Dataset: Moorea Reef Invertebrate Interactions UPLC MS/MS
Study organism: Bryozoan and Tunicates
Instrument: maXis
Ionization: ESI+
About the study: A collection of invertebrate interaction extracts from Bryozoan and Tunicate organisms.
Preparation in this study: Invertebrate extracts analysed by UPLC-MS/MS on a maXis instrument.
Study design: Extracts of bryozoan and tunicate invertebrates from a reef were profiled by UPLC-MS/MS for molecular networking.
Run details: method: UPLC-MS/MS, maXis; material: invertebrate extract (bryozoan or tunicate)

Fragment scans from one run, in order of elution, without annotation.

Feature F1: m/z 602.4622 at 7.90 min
peaks = [(121.1037,6),(144.0807,7),(173.1291,6),(185.0839,6),(197.1315,7),(205.0396,9),(205.1481,7),(225.1589,6),(256.2648,11),(267.1187,27),(268.1275,10),(269.1217,7),(300.2885,62),(301.2914,26),(323.1863,34),(324.1916,10),(348.2037,9),(379.2392,7),(386.2877,6),(402.7568,7),(415.1787,8),(416.1880,7),(424.2107,6),(471.2408,9),(509.3298,6),(540.4274,8),(600.6897,6),(602.4610,100)]

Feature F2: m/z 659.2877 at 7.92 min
peaks = [(144.0689,3),(163.1096,5),(198.0795,3),(219.1736,5),(222.7927,3),(267.1207,45),(267.1772,5),(268.1254,15),(269.1289,4),(323.1839,60),(324.1927,7),(324.2219,3),(325.1913,4),(379.2511,5),(380.2440,4),(387.1524,3),(407.0555,4),(415.1742,21),(416.1735,3),(433.1893,12),(471.2346,23),(472.2421,5),(496.3428,3),(527.3019,19),(528.2916,4),(631.4188,3),(657.6241,3),(659.2850,100)]

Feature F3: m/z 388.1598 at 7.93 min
peaks = [(111.0790,48),(133.0991,62),(149.0190,43),(184.0778,62),(205.2078,51),(221.0416,42),(242.9259,42),(256.2636,100),(258.0114,47),(262.2523,43),(267.1548,36),(268.8610,30),(274.9018,52),(282.2724,51),(295.1946,30),(303.1898,51),(304.1928,68),(314.0280,51),(329.2332,28),(337.1951,39),(337.7907,31),(343.3368,34),(356.9354,27),(357.2361,41),(359.1672,47),(384.9171,28),(386.4013,50),(386.4678,37)]

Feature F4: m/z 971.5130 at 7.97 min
peaks = [(328.8361,6),(331.9923,6),(335.2176,100),(336.1256,6),(336.2195,15),(337.0999,6),(337.1437,6),(337.2278,13),(338.2293,16),(338.9466,6),(339.2506,6),(350.0023,8),(361.1108,6),(400.0750,7),(424.8951,6),(430.9268,10),(580.4117,10),(659.2886,47),(660.2929,15),(661.3319,13),(664.9633,6),(691.3174,6),(741.4662,6),(772.2880,7),(801.8664,9),(813.4766,6),(836.0674,9),(909.6149,6)]

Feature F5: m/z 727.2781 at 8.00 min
peaks = [(146.9804,25),(147.1214,23),(173.1971,22),(184.0733,100),(185.0762,22),(253.1811,20),(257.2291,21),(293.2838,20),(406.7262,19),(411.3159,19),(413.2881,20),(413.3191,21),(418.2839,20),(420.2993,19),(448.1770,21),(492.3755,19),(512.3552,20),(567.7237,23),(576.0187,19),(589.5300,19),(615.2894,22),(637.1035,23),(659.2832,49),(660.2833,29),(667.4993,20),(669.4425,21),(669.4796,34),(670.5140,20)]

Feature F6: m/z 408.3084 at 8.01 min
peaks = [(108.0828,36),(121.1014,33),(124.9998,32),(135.0010,31),(147.1165,30),(149.0116,35),(150.0891,43),(166.0735,30),(183.1169,29),(184.0728,100),(194.1187,29),(199.0461,32),(237.0403,35),(238.1259,29),(250.1883,31),(251.1785,30),(252.0967,37),(253.0323,32),(255.1311,36),(265.1491,31),(311.1917,31),(325.1960,29),(327.1393,33),(341.1747,64),(343.1924,41),(343.9079,41),(359.2422,31),(405.4249,36)]

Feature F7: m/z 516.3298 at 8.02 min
peaks = [(97.0740,59),(122.0620,44),(144.0723,53),(149.0941,48),(150.0647,46),(219.1057,51),(230.1162,53),(247.2412,47),(249.1212,54),(256.2638,44),(257.2648,44),(266.1313,47),(285.2094,43),(311.1897,61),(335.2436,45),(344.2879,42),(363.3327,52),(366.1436,51),(405.2232,66),(406.2088,45),(449.4367,44),(454.1124,51),(456.3120,48),(457.3053,51),(462.2696,42),(513.3964,49),(513.5217,49),(516.3337,100)]

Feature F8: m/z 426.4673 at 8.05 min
peaks = [(90.9841,26),(110.1042,28),(117.0904,32),(119.0831,28),(139.9871,35),(147.1162,100),(165.0269,31),(169.1041,25),(184.0719,23),(189.1599,22),(202.8185,29),(203.0224,24),(230.2424,26),(259.1722,25),(289.1835,26),(293.0011,27),(295.2080,24),(296.2077,24),(314.2145,26),(315.2025,29),(331.2298,22),(342.9606,22),(363.1849,26),(367.2368,28),(369.2061,30),(378.3270,22),(388.1114,23),(409.3416,24)]

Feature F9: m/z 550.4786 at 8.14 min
peaks = [(133.0968,19),(192.0681,18),(218.1355,18),(245.2284,25),(249.8126,18),(272.2584,100),(273.2611,29),(282.9034,16),(301.2949,18),(304.1533,22),(331.2119,19),(351.2577,18),(366.2163,16),(377.1998,37),(378.2432,16),(386.2254,16),(392.2330,17),(397.7672,21),(403.2921,16),(406.9271,18),(419.1913,18),(439.2326,27),(476.1773,21),(478.3716,20),(493.4755,17),(494.3591,18),(547.3222,17),(550.4805,63)]

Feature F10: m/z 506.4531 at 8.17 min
peaks = [(102.0952,17),(121.1014,15),(140.1448,14),(145.1019,17),(165.0857,13),(166.1172,13),(200.2005,77),(200.2462,12),(201.2047,15),(228.2312,100),(229.2308,26),(229.2571,12),(240.0974,14),(241.0383,13),(256.2634,26),(296.2923,15),(326.8984,13),(327.2221,12),(341.1692,13),(341.1949,16),(344.1994,18),(385.2797,13),(421.2213,12),(433.2626,14),(447.4319,12),(465.2251,12),(480.2915,12),(506.4472,62)]

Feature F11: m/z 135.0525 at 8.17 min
peaks = [(106.0639,48),(119.0614,31),(120.0793,100),(121.0867,90),(122.0840,42),(131.0714,39)]

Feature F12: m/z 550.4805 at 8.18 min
peaks = [(121.9697,16),(156.0413,15),(192.0983,15),(214.9130,16),(244.2278,58),(256.2666,17),(258.1518,18),(269.1448,16),(272.2578,90),(290.1753,18),(300.2763,15),(304.1079,16),(307.2655,16),(313.2141,21),(321.9506,17),(349.2317,15),(383.2522,21),(422.3160,17),(437.2120,18),(439.2197,15),(481.3208,16),(489.3126,27),(491.4711,16),(495.3519,15),(497.4329,20),(505.2665,23),(548.4097,16),(550.4757,100)]

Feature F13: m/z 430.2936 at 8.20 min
peaks = [(109.0611,18),(131.0055,22),(135.1121,23),(155.0814,21),(162.9741,19),(193.1999,19),(206.0377,19),(227.7540,26),(230.2426,22),(237.1358,19),(246.0077,25),(258.2318,27),(269.2197,21),(299.1925,18),(301.2102,42),(311.2948,17),(318.1666,51),(319.1676,30),(320.1657,18),(333.2366,18),(364.3042,18),(366.4180,20),(376.2680,19),(393.1591,18),(398.3226,18),(427.3354,25),(427.4698,20),(430.2933,100)]

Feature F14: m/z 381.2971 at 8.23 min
peaks = [(90.9747,43),(109.1017,46),(130.9986,52),(147.0081,38),(149.0117,100),(158.9669,37),(173.0532,42),(184.0792,50),(207.0696,35),(212.1492,34),(227.2170,37),(233.1131,45),(248.1053,37),(251.1189,33),(256.2604,36),(270.1964,74),(292.3650,33),(295.1949,39),(296.2016,34),(296.2480,42),(313.2095,66),(314.2095,37),(331.2166,96),(332.2177,35),(337.3265,38),(341.2376,54),(342.2421,43),(342.3018,37)]

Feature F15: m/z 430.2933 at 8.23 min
peaks = [(117.0388,27),(123.0441,38),(130.9964,27),(145.0996,36),(158.9667,29),(161.0273,25),(176.1043,30),(181.0264,30),(201.0916,23),(204.7778,24),(226.9563,33),(240.0236,32),(255.1758,37),(258.0497,31),(261.1518,33),(296.2021,40),(302.1896,21),(311.2882,37),(313.2001,22),(318.1621,100),(319.1650,27),(331.2133,29),(331.2607,23),(374.2645,27),(392.2683,27),(395.1572,24),(427.4780,92),(430.2904,81)]

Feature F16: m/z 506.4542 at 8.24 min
peaks = [(50.9956,6),(90.9273,5),(126.9242,5),(181.0773,5),(196.9669,5),(200.1999,55),(201.2059,16),(220.9381,5),(223.0599,5),(228.2305,100),(229.2347,20),(230.0953,5),(235.0882,5),(237.1083,7),(245.1661,6),(256.2674,10),(271.1814,6),(281.2399,5),(299.0891,6),(311.2041,5),(378.8033,6),(379.2796,8),(388.0882,6),(404.2433,6),(431.2574,5),(436.4483,6),(454.2363,5),(506.4507,41)]

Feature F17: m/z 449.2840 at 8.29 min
peaks = [(109.1026,45),(133.0967,29),(134.0576,50),(155.0540,100),(162.9435,30),(163.1467,39),(164.0319,42),(171.0131,45),(171.1146,38),(180.9514,35),(219.1411,35),(223.1429,38),(254.1469,38),(254.2836,38),(284.2563,31),(289.1801,31),(304.0837,55),(327.2221,35),(329.2732,37),(331.2280,41),(363.2342,40),(377.2561,44),(381.2980,50),(404.1750,29),(406.1688,30),(421.8052,45),(447.2943,74),(447.3344,51)]

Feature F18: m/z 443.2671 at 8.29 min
peaks = [(93.0811,19),(100.1053,18),(121.0993,19),(159.1147,18),(173.1002,23),(184.0710,22),(191.1786,21),(192.1010,18),(210.9947,20),(233.1099,25),(237.1387,25),(252.1441,19),(252.1788,18),(262.1973,24),(264.2625,20),(272.1319,21),(275.6969,25),(323.2303,69),(324.2308,33),(341.2345,100),(341.9154,19),(342.2407,45),(345.3997,20),(352.1227,19),(359.2420,88),(360.2435,25),(363.2456,17),(381.3545,21)]

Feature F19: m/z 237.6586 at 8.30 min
peaks = [(98.9762,18),(100.9888,11),(103.0156,18),(109.0992,18),(111.9147,15),(112.9896,36),(115.9803,15),(116.9857,16),(119.0007,11),(123.1124,16),(131.0014,100),(131.1397,6),(132.0021,13),(134.9433,13),(135.0935,19),(135.1167,14),(139.1459,14),(149.0122,37),(149.0480,6),(165.9096,17),(167.0224,14),(171.1015,13),(179.1819,20),(179.2245,7),(183.9091,16),(188.0755,23),(217.0351,12),(235.1348,15)]

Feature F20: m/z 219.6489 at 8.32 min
peaks = [(53.9370,19),(95.0894,22),(109.1005,25),(131.0002,100),(135.0034,14),(148.0735,29),(149.0119,15),(150.0136,14),(165.0244,28),(167.0208,25),(186.9371,26),(202.1082,24),(213.0713,22)]

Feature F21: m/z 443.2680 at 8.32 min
peaks = [(58.0272,22),(149.1330,22),(161.0298,19),(163.0502,30),(165.1650,21),(177.0001,20),(184.2033,20),(186.1439,26),(203.1897,22),(229.1609,18),(249.0366,22),(257.9825,18),(297.1866,20),(300.7081,19),(311.1934,21),(323.2227,69),(323.2592,20),(324.2213,44),(333.9958,24),(341.2344,78),(342.2342,19),(349.2883,23),(359.2482,100),(360.2495,33),(372.2393,19),(395.3745,22),(397.2752,27),(401.3092,19)]

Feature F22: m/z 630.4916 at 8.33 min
peaks = [(132.0959,10),(142.0989,10),(162.0485,9),(226.9468,11),(247.2069,9),(268.9684,9),(284.2933,19),(287.2319,8),(288.9088,11),(311.3723,10),(323.1656,9),(328.3145,14),(328.3422,9),(338.2768,11),(341.2969,10),(346.2579,9),(352.3206,9),(355.2424,9),(371.0200,9),(375.3194,9),(430.8070,9),(463.2154,9),(464.3505,9),(465.3496,11),(495.3459,8),(508.4728,12),(549.3271,9),(630.4967,100)]

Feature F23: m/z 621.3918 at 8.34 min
peaks = [(78.0199,43),(123.0419,42),(211.0613,46),(217.1114,49),(233.1040,49),(262.1362,39),(262.9225,34),(263.1233,69),(273.1403,46),(339.2544,34),(342.6846,41),(343.1892,38),(349.1732,44),(388.2723,38),(397.7591,38),(403.2720,42),(447.3439,47),(465.2597,40),(473.2044,40),(523.3265,44),(529.3244,39),(555.5254,36),(563.3423,44),(577.4138,37),(618.4745,53),(619.4286,45),(619.4758,38),(621.3873,100)]

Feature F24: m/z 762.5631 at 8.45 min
peaks = [(55.9195,3),(106.0500,3),(125.0010,2),(128.8741,3),(138.0525,3),(184.0728,100),(186.0784,3),(213.1611,2),(224.0855,2),(226.9529,3),(288.9329,3),(289.9210,2),(332.2828,2),(353.2878,2),(358.2172,2),(401.1772,2),(404.3825,2),(420.8903,2),(492.9047,2),(503.2204,2),(575.5350,2),(577.4128,2),(577.5515,12),(578.5569,8),(579.5486,3),(652.6428,3),(707.5681,2),(760.5872,4)]

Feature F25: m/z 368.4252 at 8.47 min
peaks = [(109.1025,18),(114.0923,17),(131.0075,16),(157.0988,16),(159.1171,14),(189.1296,23),(195.0313,14),(202.9004,15),(207.0578,14),(214.1117,17),(214.9449,19),(217.0847,11),(221.1151,13),(232.1328,16),(235.1304,18),(279.2848,15),(300.8729,21),(303.1857,30),(311.2666,11),(324.3175,13),(330.2040,15),(350.1396,16),(359.2343,10),(368.4243,100)]

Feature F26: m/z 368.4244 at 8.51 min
peaks = [(109.0983,15),(110.1019,5),(140.9180,15),(158.1100,10),(176.1039,15),(184.0682,16),(201.0009,12),(202.8918,14),(206.9319,21),(215.0293,15),(231.1338,13),(232.8788,14),(271.1710,16),(287.1471,20),(314.3339,10),(324.3210,6),(325.3355,16),(342.1944,14),(343.2770,17),(362.2790,13),(363.9542,10),(366.3220,11),(368.4246,100)]

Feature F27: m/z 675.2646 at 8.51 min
peaks = [(149.1304,25),(157.1087,27),(184.0720,65),(202.9938,28),(235.1212,31),(247.1252,26),(311.2560,28),(313.2745,66),(314.2810,70),(328.2262,26),(330.9199,37),(333.2686,30),(338.9973,31),(364.2541,28),(365.2645,26),(365.3340,29),(369.1801,32),(378.1794,36),(378.2993,29),(403.7706,30),(407.1356,52),(445.3344,27),(466.3147,34),(490.8577,29),(530.3651,30),(672.5746,30),(673.3743,28),(675.2638,100)]

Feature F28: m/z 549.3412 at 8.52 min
peaks = [(104.1064,54),(135.0818,47),(161.0623,43),(163.0778,39),(179.0708,37),(184.0711,33),(185.0773,69),(207.0638,37),(225.0772,58),(226.2133,31),(227.0966,34),(228.2280,45),(261.2509,34),(299.1506,41),(303.1371,46),(317.2109,47),(323.2151,31),(376.1796,32),(377.1809,46),(415.0185,31),(433.2542,39),(440.2284,32),(489.3189,60),(489.4002,32),(495.1591,32),(541.2904,32),(547.2484,46),(549.3357,100)]

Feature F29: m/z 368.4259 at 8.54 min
peaks = [(133.0988,8),(142.1745,3),(143.0129,1),(184.0707,9),(186.9211,10),(244.8480,8),(262.0327,7),(292.9326,8),(299.9768,7),(312.3096,8),(316.1420,9),(327.2253,5),(334.1770,9),(368.4244,100)]

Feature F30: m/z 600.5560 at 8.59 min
peaks = [(109.1048,12),(131.0830,18),(133.1037,15),(146.1077,14),(147.1190,28),(160.0899,14),(171.1096,14),(222.1638,16),(225.1263,15),(237.2248,19),(240.1501,16),(255.1728,13),(263.1259,16),(283.2676,49),(301.3019,14),(311.2990,16),(313.2039,13),(316.2802,18),(324.2109,15),(325.2574,14),(344.3159,35),(351.2977,17),(430.8075,14),(465.2643,14),(487.0196,13),(494.4878,17),(534.4808,13),(600.5596,100)]
